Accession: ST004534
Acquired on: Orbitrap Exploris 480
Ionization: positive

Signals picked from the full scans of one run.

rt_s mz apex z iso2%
29 425.360 1.9e5 - -
29 411.399 1.8e5 - -
29 411.348 1.1e5 - -
29 404.281 1.1e5 - -
29 422.399 8.6e4 - -
29 425.303 5.3e4 - -
29 444.974 4.4e4 - -
29 424.885 4.3e4 - -
29 436.272 4.0e4 - -
29 410.400 3.7e4 - -
29 448.118 3.5e4 - -
29 434.035 3.0e4 - -
29 441.172 2.9e4 - -
29 430.817 2.9e4 - -
29 432.045 2.6e4 - -
29 408.106 2.6e4 - -
29 410.436 2.5e4 - -
29 424.451 2.4e4 - -
29 435.383 2.2e4 - -
29 407.116 2.2e4 - -
29 410.277 2.0e4 - -
29 424.012 2.0e4 - -
29 403.156 1.5e4 - -
30 430.391 1.9e5 - -
30 401.266 1.2e5 - -
30 445.293 1.1e5 1 -
30 413.286 9.0e4 - -
30 407.225 8.1e4 - -
30 425.288 8.1e4 - -
30 425.399 7.9e4 - -
30 427.247 7.5e4 - -
30 429.114 6.9e4 - -
30 401.227 6.6e4 - -
30 415.175 5.8e4 1 -
30 425.136 5.8e4 - -
30 433.365 5.8e4 - -
30 445.223 5.0e4 - -
30 426.430 4.8e4 - -
30 414.033 4.5e4 - -
30 417.371 4.3e4 - -
30 440.224 4.0e4 1 -
30 431.350 4.0e4 - -
30 414.253 3.8e4 - -
30 420.214 3.7e4 - -
30 431.325 3.6e4 - -
30 440.296 3.4e4 - -
30 427.339 3.4e4 - -
30 443.388 3.3e4 - -
30 433.220 3.3e4 - -
30 423.218 3.3e4 - -
30 439.414 3.3e4 - -
30 435.217 3.0e4 - -
30 431.932 2.8e4 - -
30 438.379 2.8e4 - -
30 417.298 2.4e4 - -
30 438.979 2.0e4 - -
30 438.308 1.9e4 - -
30 444.368 1.8e4 - -
30 441.392 1.7e4 - -
30 406.203 1.8e5 - -
30 409.256 1.6e5 1 97
30 422.324 1.6e5 - -
30 449.376 1.4e5 - -
30 439.378 9.6e4 1 61
30 425.251 7.7e4 - -
30 420.241 7.1e4 - -
30 435.236 6.9e4 - -
30 414.430 6.7e4 - -
30 435.255 6.6e4 - -
30 413.178 5.4e4 - -
30 415.254 5.0e4 - -
30 439.357 4.9e4 - -
30 425.008 4.7e4 - -
30 429.298 4.4e4 - -
30 442.356 3.8e4 - -
30 439.141 3.5e4 - -
30 440.341 3.5e4 - -
30 428.336 3.4e4 - -
30 417.335 3.4e4 - -
30 449.323 3.3e4 - -
30 440.321 3.2e4 - -
30 441.334 3.0e4 - -
30 427.265 3.0e4 - -
30 408.272 2.9e4 - -
30 430.263 2.8e4 - -
30 407.255 2.8e4 - -
30 408.420 2.8e4 - -
30 443.241 2.7e4 - -
30 404.337 2.7e4 - -
30 417.041 2.7e4 - -
30 442.258 2.6e4 - -
30 426.806 2.5e4 - -
30 435.197 2.4e4 - -
30 425.178 2.4e4 - -
30 405.314 2.1e4 - -
30 405.911 2.1e4 - -
30 449.178 2.0e4 - -
30 418.026 1.7e4 - -
31 432.238 1.0e5 - -
31 410.165 8.3e4 - -
